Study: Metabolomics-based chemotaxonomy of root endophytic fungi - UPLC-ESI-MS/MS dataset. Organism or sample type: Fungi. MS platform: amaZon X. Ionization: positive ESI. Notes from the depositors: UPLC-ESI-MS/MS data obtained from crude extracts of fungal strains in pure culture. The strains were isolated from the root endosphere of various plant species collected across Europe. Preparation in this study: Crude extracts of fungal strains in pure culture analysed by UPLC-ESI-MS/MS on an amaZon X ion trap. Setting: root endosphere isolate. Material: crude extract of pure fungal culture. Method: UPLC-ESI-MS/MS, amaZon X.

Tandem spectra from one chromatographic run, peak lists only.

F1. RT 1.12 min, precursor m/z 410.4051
moz: 283.1480 height: 999 / moz: 190.0399 height: 659 / moz: 162.0738 height: 336 / moz: 289.0593 height: 308 / moz: 284.1327 height: 250 / moz: 134.1415 height: 98 / moz: 191.0176 height: 92 / moz: 163.1443 height: 43

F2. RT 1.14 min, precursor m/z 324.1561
moz: 142.0750 height: 999 / moz: 122.0939 height: 469 / moz: 305.2028 height: 308 / moz: 308.1909 height: 290 / moz: 306.0165 height: 289 / moz: 105.0404 height: 284 / moz: 291.1029 height: 261 / moz: 165.0960 height: 237 / moz: 307.1538 height: 228 / moz: 141.8294 height: 218 / moz: 304.1460 height: 203 / moz: 182.9857 height: 190 / moz: 261.0961 height: 177 / moz: 189.9561 height: 174 / moz: 290.1440 height: 166 / moz: 306.2768 height: 162 / moz: 287.2717 height: 141 / moz: 259.0498 height: 131 / moz: 126.1467 height: 126 / moz: 204.0764 height: 124 / moz: 263.9104 height: 123 / moz: 289.8753 height: 123 / moz: 291.9031 height: 122 / moz: 303.1469 height: 120 / moz: 278.1219 height: 116 / moz: 297.0843 height: 113 / moz: 119.0535 height: 110 / moz: 237.8970 height: 108 / moz: 219.9938 height: 107 / moz: 207.0406 height: 106 / moz: 288.0634 height: 98 / moz: 250.9689 height: 97 / moz: 242.9594 height: 97 / moz: 266.1171 height: 95 / moz: 107.0669 height: 95 / moz: 256.9227 height: 94

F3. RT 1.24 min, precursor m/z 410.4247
moz: 283.1509 height: 999 / moz: 190.0594 height: 510 / moz: 162.1075 height: 269 / moz: 284.1709 height: 171 / moz: 288.9241 height: 110 / moz: 134.1132 height: 101 / moz: 289.1954 height: 82 / moz: 163.0517 height: 54 / moz: 191.0426 height: 42

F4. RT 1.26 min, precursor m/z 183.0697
moz: 163.0336 height: 999 / moz: 165.0936 height: 624 / moz: 141.9181 height: 617 / moz: 137.1327 height: 489 / moz: 123.0844 height: 348 / moz: 159.9520 height: 299 / moz: 119.0402 height: 282 / moz: 146.9922 height: 221 / moz: 166.0284 height: 198 / moz: 144.9594 height: 152 / moz: 153.0692 height: 141 / moz: 135.1082 height: 119 / moz: 139.0927 height: 116 / moz: 171.0532 height: 109 / moz: 162.0842 height: 83 / moz: 154.0531 height: 81 / moz: 123.8353 height: 79 / moz: 163.8701 height: 76 / moz: 149.1462 height: 58 / moz: 164.1254 height: 58 / moz: 105.0219 height: 51 / moz: 138.1461 height: 47 / moz: 111.0527 height: 42 / moz: 139.8663 height: 42

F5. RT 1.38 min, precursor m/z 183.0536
moz: 163.0429 height: 999 / moz: 165.0766 height: 820 / moz: 141.9395 height: 528 / moz: 121.0753 height: 414 / moz: 119.0679 height: 244 / moz: 137.1008 height: 244 / moz: 134.9883 height: 182 / moz: 145.0442 height: 173 / moz: 163.8842 height: 163 / moz: 138.0530 height: 152 / moz: 123.0891 height: 134 / moz: 146.9079 height: 128 / moz: 140.0351 height: 104 / moz: 149.0219 height: 97 / moz: 125.0648 height: 84 / moz: 112.9280 height: 73 / moz: 126.0220 height: 69 / moz: 159.9265 height: 64 / moz: 110.9588 height: 49 / moz: 158.0317 height: 41

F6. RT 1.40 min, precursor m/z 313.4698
moz: 257.1575 height: 999 / moz: 109.1325 height: 929 / moz: 294.0131 height: 440 / moz: 294.8542 height: 410 / moz: 296.8998 height: 363 / moz: 295.2196 height: 340 / moz: 123.1013 height: 328 / moz: 290.2870 height: 270 / moz: 120.9776 height: 265 / moz: 151.0737 height: 256 / moz: 285.8346 height: 241 / moz: 294.2892 height: 240 / moz: 253.1545 height: 239 / moz: 240.0532 height: 217 / moz: 266.0236 height: 216 / moz: 239.2348 height: 215 / moz: 254.1514 height: 213 / moz: 299.9670 height: 211 / moz: 149.1779 height: 202 / moz: 267.2382 height: 202 / moz: 139.0727 height: 201 / moz: 179.0901 height: 198 / moz: 165.1519 height: 193 / moz: 277.1115 height: 192 / moz: 295.9903 height: 177 / moz: 251.2246 height: 172 / moz: 253.8655 height: 169 / moz: 110.1373 height: 161 / moz: 183.0840 height: 161 / moz: 187.8658 height: 157 / moz: 125.1690 height: 157 / moz: 201.9594 height: 154 / moz: 292.0514 height: 148 / moz: 173.0461 height: 147 / moz: 268.0670 height: 146 / moz: 276.8135 height: 146

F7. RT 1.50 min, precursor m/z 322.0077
moz: 302.1270 height: 999 / moz: 297.7746 height: 719 / moz: 288.9201 height: 669 / moz: 303.0781 height: 458 / moz: 140.0830 height: 450 / moz: 290.1201 height: 435 / moz: 222.0529 height: 405 / moz: 304.1075 height: 365 / moz: 177.0080 height: 333 / moz: 238.0659 height: 313 / moz: 289.1027 height: 283 / moz: 261.2159 height: 274 / moz: 275.8672 height: 265 / moz: 176.1145 height: 255 / moz: 308.0029 height: 244 / moz: 215.0677 height: 213 / moz: 121.1573 height: 210 / moz: 185.0363 height: 195 / moz: 220.0265 height: 190 / moz: 239.1978 height: 189 / moz: 258.0952 height: 173 / moz: 182.9907 height: 163 / moz: 179.9906 height: 160 / moz: 262.0938 height: 160 / moz: 183.1458 height: 151 / moz: 107.1161 height: 151 / moz: 206.0842 height: 147 / moz: 300.0312 height: 139 / moz: 137.0286 height: 136 / moz: 233.0664 height: 135 / moz: 113.0106 height: 134 / moz: 291.1443 height: 132 / moz: 294.8842 height: 132 / moz: 284.1061 height: 131 / moz: 221.1887 height: 124 / moz: 275.1371 height: 122

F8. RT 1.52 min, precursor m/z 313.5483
moz: 295.1465 height: 999 / moz: 297.2311 height: 722 / moz: 296.2147 height: 629 / moz: 109.1097 height: 594 / moz: 257.0994 height: 584 / moz: 294.0215 height: 555 / moz: 267.1695 height: 452 / moz: 272.8455 height: 440 / moz: 238.9083 height: 440 / moz: 111.1262 height: 431 / moz: 283.8509 height: 400 / moz: 239.2085 height: 372 / moz: 266.2512 height: 355 / moz: 277.2017 height: 329 / moz: 121.0500 height: 323 / moz: 275.1964 height: 319 / moz: 301.8800 height: 288 / moz: 228.2093 height: 281 / moz: 257.2851 height: 280 / moz: 189.0841 height: 251 / moz: 191.0515 height: 249 / moz: 170.8966 height: 245 / moz: 172.9609 height: 241 / moz: 271.0533 height: 239 / moz: 255.0220 height: 224 / moz: 273.8659 height: 216 / moz: 123.0820 height: 214 / moz: 192.9593 height: 207 / moz: 225.9686 height: 203 / moz: 266.9365 height: 198 / moz: 225.0919 height: 189 / moz: 199.9597 height: 186 / moz: 113.1471 height: 181 / moz: 300.9951 height: 181 / moz: 291.1484 height: 181 / moz: 252.9140 height: 176

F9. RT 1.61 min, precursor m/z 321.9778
moz: 302.0657 height: 999 / moz: 289.0656 height: 961 / moz: 140.0477 height: 955 / moz: 303.0926 height: 797 / moz: 275.8649 height: 708 / moz: 304.1025 height: 703 / moz: 297.7605 height: 429 / moz: 271.0442 height: 413 / moz: 261.0911 height: 412 / moz: 258.1361 height: 335 / moz: 299.9958 height: 311 / moz: 176.9660 height: 306 / moz: 113.1113 height: 295 / moz: 138.0010 height: 291 / moz: 284.0710 height: 286 / moz: 233.0864 height: 271 / moz: 286.1182 height: 254 / moz: 285.1039 height: 245 / moz: 220.0973 height: 238 / moz: 187.0533 height: 222 / moz: 287.1789 height: 217 / moz: 319.8436 height: 204 / moz: 213.0142 height: 203 / moz: 178.0659 height: 199 / moz: 159.8722 height: 198 / moz: 165.1018 height: 177 / moz: 256.0566 height: 165 / moz: 209.0232 height: 162 / moz: 304.9989 height: 159 / moz: 107.0975 height: 159 / moz: 221.9868 height: 154 / moz: 238.0472 height: 154 / moz: 183.0668 height: 148 / moz: 292.0394 height: 145 / moz: 176.1385 height: 137 / moz: 262.9843 height: 136

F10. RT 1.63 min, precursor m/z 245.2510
moz: 217.1566 height: 999 / moz: 216.9818 height: 753 / moz: 120.0796 height: 702 / moz: 215.1841 height: 605 / moz: 226.9615 height: 605 / moz: 225.0520 height: 543 / moz: 221.8923 height: 432 / moz: 216.0845 height: 363 / moz: 159.1097 height: 319 / moz: 164.9926 height: 316 / moz: 159.9843 height: 302 / moz: 151.1969 height: 301 / moz: 177.0215 height: 269 / moz: 137.1721 height: 256 / moz: 153.0531 height: 244 / moz: 189.1492 height: 241 / moz: 202.7933 height: 229 / moz: 119.0870 height: 225 / moz: 160.9300 height: 214 / moz: 102.0215 height: 205 / moz: 241.8027 height: 204 / moz: 197.0346 height: 200 / moz: 199.0538 height: 193 / moz: 173.2104 height: 191 / moz: 203.0766 height: 191 / moz: 227.1331 height: 183 / moz: 227.9967 height: 181 / moz: 171.1492 height: 176 / moz: 174.9936 height: 164 / moz: 141.1152 height: 162 / moz: 144.0496 height: 159 / moz: 175.8027 height: 153 / moz: 155.9915 height: 152 / moz: 142.0531 height: 144

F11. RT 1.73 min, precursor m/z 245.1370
moz: 120.0584 height: 999 / moz: 217.0963 height: 722 / moz: 227.1473 height: 581 / moz: 183.1209 height: 508 / moz: 225.0298 height: 448 / moz: 201.1218 height: 406 / moz: 199.0519 height: 372 / moz: 185.0053 height: 342 / moz: 215.9906 height: 335 / moz: 197.0317 height: 287 / moz: 173.0276 height: 283 / moz: 211.8032 height: 226 / moz: 165.0525 height: 224 / moz: 131.1614 height: 222 / moz: 215.1083 height: 220 / moz: 187.1302 height: 216 / moz: 226.0580 height: 215 / moz: 144.0090 height: 193 / moz: 202.8409 height: 192 / moz: 119.0837 height: 181 / moz: 161.1469 height: 172 / moz: 200.0215 height: 166 / moz: 203.1823 height: 165 / moz: 173.9901 height: 158 / moz: 133.1429 height: 154 / moz: 126.1156 height: 154 / moz: 166.0843 height: 148 / moz: 160.0530 height: 134 / moz: 229.0843 height: 129 / moz: 209.0140 height: 127 / moz: 223.7728 height: 127 / moz: 186.8347 height: 123 / moz: 149.0218 height: 120

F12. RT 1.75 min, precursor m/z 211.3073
moz: 175.0676 height: 999 / moz: 191.0837 height: 962 / moz: 165.1060 height: 719 / moz: 191.9303 height: 674 / moz: 181.1050 height: 533 / moz: 147.0663 height: 479 / moz: 192.0879 height: 425 / moz: 192.9295 height: 403 / moz: 163.0859 height: 381 / moz: 193.1486 height: 380 / moz: 107.1188 height: 318 / moz: 149.1938 height: 241 / moz: 167.1326 height: 214 / moz: 184.1787 height: 213 / moz: 168.1157 height: 197 / moz: 171.0513 height: 189 / moz: 112.9907 height: 162 / moz: 135.1146 height: 155 / moz: 173.0219 height: 140 / moz: 168.8968 height: 138 / moz: 193.9262 height: 78 / moz: 127.9577 height: 73 / moz: 183.2185 height: 66 / moz: 177.1139 height: 63 / moz: 136.0481 height: 50

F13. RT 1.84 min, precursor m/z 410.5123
moz: 283.1535 height: 999 / moz: 190.0378 height: 716 / moz: 162.0842 height: 319 / moz: 284.1654 height: 227 / moz: 289.0163 height: 226 / moz: 134.1321 height: 115 / moz: 191.0446 height: 95 / moz: 290.1955 height: 47

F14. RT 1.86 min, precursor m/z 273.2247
moz: 144.0567 height: 999 / moz: 256.1017 height: 446 / moz: 255.1105 height: 344 / moz: 253.1193 height: 82 / moz: 189.1209 height: 80 / moz: 257.0929 height: 75 / moz: 203.0764 height: 72 / moz: 145.1192 height: 62 / moz: 254.0922 height: 49

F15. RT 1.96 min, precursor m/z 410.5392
moz: 283.1573 height: 999 / moz: 190.0631 height: 657 / moz: 162.0986 height: 310 / moz: 289.0829 height: 304 / moz: 284.1284 height: 217 / moz: 134.1430 height: 93 / moz: 191.0583 height: 91 / moz: 163.1013 height: 53 / moz: 290.0888 height: 43

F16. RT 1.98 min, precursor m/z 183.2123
moz: 165.0667 height: 999 / moz: 163.0306 height: 952 / moz: 141.9079 height: 718 / moz: 119.0963 height: 612 / moz: 137.0532 height: 491 / moz: 123.1035 height: 416 / moz: 113.0759 height: 257 / moz: 117.1051 height: 196 / moz: 111.0711 height: 194 / moz: 163.9182 height: 191 / moz: 157.8588 height: 168 / moz: 141.0773 height: 138 / moz: 138.9917 height: 134 / moz: 159.1316 height: 124 / moz: 154.8029 height: 122 / moz: 147.1892 height: 116 / moz: 139.9942 height: 110 / moz: 125.0219 height: 108 / moz: 105.0966 height: 95 / moz: 161.9317 height: 84 / moz: 118.0528 height: 81 / moz: 129.0532 height: 80 / moz: 109.0874 height: 70 / moz: 107.0531 height: 62 / moz: 137.9279 height: 46 / moz: 154.0206 height: 42 / moz: 101.0826 height: 41

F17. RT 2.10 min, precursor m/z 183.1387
moz: 163.0441 height: 999 / moz: 141.9571 height: 851 / moz: 165.0585 height: 739 / moz: 159.9865 height: 670 / moz: 140.0096 height: 277 / moz: 163.9356 height: 223 / moz: 135.1715 height: 220 / moz: 125.0504 height: 192 / moz: 137.0459 height: 129 / moz: 107.0844 height: 113 / moz: 119.1111 height: 100 / moz: 171.9350 height: 73 / moz: 147.1468 height: 70 / moz: 123.1465 height: 64 / moz: 140.9597 height: 62 / moz: 100.9995 height: 58 / moz: 138.0509 height: 52 / moz: 121.1060 height: 47 / moz: 111.1424 height: 44

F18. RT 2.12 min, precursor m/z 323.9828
moz: 142.0696 height: 999 / moz: 306.1168 height: 483 / moz: 288.0839 height: 249 / moz: 305.1057 height: 222 / moz: 304.1476 height: 168 / moz: 260.0847 height: 162 / moz: 205.0401 height: 151 / moz: 278.0375 height: 150 / moz: 291.0594 height: 110 / moz: 136.1039 height: 85 / moz: 246.0430 height: 84 / moz: 272.0261 height: 84 / moz: 277.1005 height: 81 / moz: 301.9328 height: 80 / moz: 307.3658 height: 75 / moz: 298.7095 height: 74 / moz: 269.8675 height: 72 / moz: 219.9301 height: 70 / moz: 302.9027 height: 69 / moz: 262.0104 height: 68 / moz: 296.7095 height: 67 / moz: 275.8099 height: 67 / moz: 303.3055 height: 65 / moz: 231.9919 height: 65 / moz: 290.0239 height: 64 / moz: 222.0034 height: 60 / moz: 262.1605 height: 59 / moz: 299.7202 height: 57 / moz: 210.8343 height: 56 / moz: 286.2113 height: 54 / moz: 297.1527 height: 54 / moz: 258.9797 height: 53 / moz: 279.2239 height: 52 / moz: 113.0885 height: 52 / moz: 211.9569 height: 51 / moz: 222.2586 height: 50

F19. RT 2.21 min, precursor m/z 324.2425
moz: 306.1266 height: 999 / moz: 142.1111 height: 713 / moz: 205.1259 height: 701 / moz: 307.1523 height: 426 / moz: 291.0770 height: 424 / moz: 288.1082 height: 357 / moz: 305.0167 height: 339 / moz: 260.1082 height: 312 / moz: 270.0357 height: 245 / moz: 222.0804 height: 225 / moz: 279.1596 height: 214 / moz: 123.1272 height: 204 / moz: 165.0126 height: 180 / moz: 290.0499 height: 160 / moz: 304.1682 height: 149 / moz: 220.0621 height: 140 / moz: 204.0385 height: 126 / moz: 206.1926 height: 123 / moz: 203.1357 height: 122 / moz: 211.0561 height: 116 / moz: 207.0465 height: 114 / moz: 305.2260 height: 114 / moz: 117.1468 height: 113 / moz: 244.0659 height: 112 / moz: 208.0823 height: 110 / moz: 103.0193 height: 106 / moz: 301.7650 height: 105 / moz: 239.1155 height: 101 / moz: 307.7921 height: 100 / moz: 281.9305 height: 95 / moz: 226.0672 height: 95 / moz: 298.3032 height: 93 / moz: 308.1951 height: 91 / moz: 187.0375 height: 85 / moz: 260.9006 height: 81 / moz: 287.8564 height: 78

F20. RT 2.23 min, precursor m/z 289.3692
moz: 261.1436 height: 999 / moz: 271.0278 height: 334 / moz: 134.1087 height: 329 / moz: 230.1637 height: 225 / moz: 253.1175 height: 132 / moz: 177.0742 height: 130 / moz: 202.1385 height: 108 / moz: 262.1023 height: 98 / moz: 198.1362 height: 97 / moz: 254.0523 height: 96 / moz: 202.9731 height: 93 / moz: 241.0717 height: 83 / moz: 191.0692 height: 83 / moz: 211.0414 height: 81 / moz: 227.0330 height: 74 / moz: 190.0282 height: 73 / moz: 269.9636 height: 70 / moz: 272.0481 height: 67 / moz: 159.0494 height: 63 / moz: 206.9310 height: 54 / moz: 246.1158 height: 52 / moz: 271.2301 height: 48 / moz: 270.2332 height: 42 / moz: 258.0809 height: 42 / moz: 283.7405 height: 41

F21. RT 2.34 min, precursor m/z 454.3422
moz: 354.0073 height: 999 / moz: 339.0316 height: 255 / moz: 354.9998 height: 180 / moz: 410.0263 height: 99 / moz: 352.0426 height: 47

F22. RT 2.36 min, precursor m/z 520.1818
moz: 457.0134 height: 999 / moz: 340.9976 height: 363 / moz: 456.0730 height: 269 / moz: 458.0442 height: 195 / moz: 343.0172 height: 123 / moz: 342.0106 height: 118 / moz: 371.0332 height: 76 / moz: 459.0272 height: 75 / moz: 439.0875 height: 52 / moz: 455.0676 height: 42

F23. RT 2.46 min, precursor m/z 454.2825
moz: 354.0142 height: 999 / moz: 339.0066 height: 231 / moz: 355.0422 height: 185 / moz: 410.0321 height: 95 / moz: 310.0272 height: 43

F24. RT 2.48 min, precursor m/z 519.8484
moz: 455.0513 height: 999 / moz: 457.0070 height: 842 / moz: 341.0189 height: 301 / moz: 456.0457 height: 275 / moz: 458.0266 height: 141 / moz: 454.4161 height: 108 / moz: 342.0197 height: 98 / moz: 339.0242 height: 83 / moz: 456.3264 height: 47 / moz: 371.1158 height: 45 / moz: 439.0292 height: 43 / moz: 453.9212 height: 43

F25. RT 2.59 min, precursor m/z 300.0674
moz: 253.9628 height: 999 / moz: 216.9528 height: 981 / moz: 215.9648 height: 451 / moz: 187.9748 height: 260 / moz: 233.9631 height: 258 / moz: 225.9536 height: 242 / moz: 271.9346 height: 240 / moz: 281.0385 height: 230 / moz: 185.9600 height: 230 / moz: 281.8868 height: 200 / moz: 234.9578 height: 170 / moz: 227.9514 height: 147 / moz: 187.0120 height: 134 / moz: 171.9451 height: 125 / moz: 274.0742 height: 122 / moz: 236.1272 height: 105 / moz: 283.1901 height: 101 / moz: 235.8963 height: 94 / moz: 215.0481 height: 90 / moz: 282.0905 height: 89 / moz: 165.1416 height: 83 / moz: 169.9215 height: 79 / moz: 269.8472 height: 77 / moz: 279.9416 height: 76 / moz: 210.0028 height: 73 / moz: 248.1787 height: 72 / moz: 143.9879 height: 64 / moz: 251.9960 height: 63 / moz: 217.9546 height: 63 / moz: 263.2270 height: 62 / moz: 256.0128 height: 61 / moz: 225.2379 height: 57 / moz: 219.9906 height: 56 / moz: 250.8549 height: 54 / moz: 238.8860 height: 52 / moz: 274.9455 height: 50

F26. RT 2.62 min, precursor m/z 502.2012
moz: 439.0313 height: 999 / moz: 421.1291 height: 848 / moz: 301.9799 height: 713 / moz: 322.9808 height: 578 / moz: 438.0573 height: 413 / moz: 341.0084 height: 355 / moz: 319.9878 height: 349 / moz: 339.0760 height: 299 / moz: 322.0247 height: 253 / moz: 484.0639 height: 221 / moz: 403.0700 height: 218 / moz: 422.1436 height: 174 / moz: 441.0386 height: 173 / moz: 483.0664 height: 173 / moz: 304.0266 height: 162 / moz: 458.0323 height: 153 / moz: 321.0190 height: 151 / moz: 423.0235 height: 146 / moz: 303.0010 height: 145 / moz: 465.1254 height: 135 / moz: 404.1677 height: 127 / moz: 456.8362 height: 121 / moz: 322.6961 height: 120 / moz: 439.9607 height: 104 / moz: 238.9593 height: 103 / moz: 460.2422 height: 101 / moz: 400.9788 height: 97 / moz: 356.8364 height: 95 / moz: 438.4877 height: 93 / moz: 354.0538 height: 88 / moz: 340.1239 height: 85 / moz: 467.0702 height: 82 / moz: 459.0862 height: 82 / moz: 419.9789 height: 82 / moz: 440.2246 height: 80 / moz: 369.1667 height: 78

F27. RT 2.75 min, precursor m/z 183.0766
moz: 165.0731 height: 999 / moz: 163.0757 height: 388 / moz: 119.1337 height: 337 / moz: 137.1625 height: 251 / moz: 141.9477 height: 243 / moz: 127.0524 height: 184 / moz: 140.9904 height: 163 / moz: 164.0628 height: 160 / moz: 159.9442 height: 157 / moz: 139.1014 height: 126 / moz: 123.1310 height: 107 / moz: 147.1282 height: 107 / moz: 113.1083 height: 50 / moz: 145.1152 height: 43 / moz: 109.1285 height: 40 / moz: 143.1598 height: 40

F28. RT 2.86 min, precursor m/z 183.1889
moz: 165.0096 height: 999 / moz: 163.0388 height: 697 / moz: 141.9085 height: 566 / moz: 123.1261 height: 486 / moz: 139.0415 height: 378 / moz: 137.1135 height: 323 / moz: 159.9117 height: 276 / moz: 163.9183 height: 220 / moz: 119.1296 height: 162 / moz: 139.9779 height: 114 / moz: 147.0764 height: 104 / moz: 120.9656 height: 102 / moz: 135.0699 height: 96 / moz: 108.9299 height: 91 / moz: 160.9592 height: 87 / moz: 135.8960 height: 71 / moz: 128.9900 height: 53 / moz: 126.9708 height: 49 / moz: 109.1334 height: 43

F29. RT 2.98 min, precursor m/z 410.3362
moz: 283.1479 height: 999 / moz: 190.0547 height: 594 / moz: 162.0855 height: 288 / moz: 289.1313 height: 235 / moz: 284.1806 height: 229 / moz: 134.1125 height: 114 / moz: 191.0500 height: 90 / moz: 373.0607 height: 45 / moz: 392.0076 height: 40

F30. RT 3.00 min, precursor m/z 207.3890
moz: 186.9243 height: 999 / moz: 187.9467 height: 539 / moz: 189.0872 height: 480 / moz: 149.0587 height: 409 / moz: 123.1398 height: 198 / moz: 145.0844 height: 173 / moz: 197.0220 height: 131 / moz: 204.8653 height: 108 / moz: 196.0838 height: 84 / moz: 160.1468 height: 69
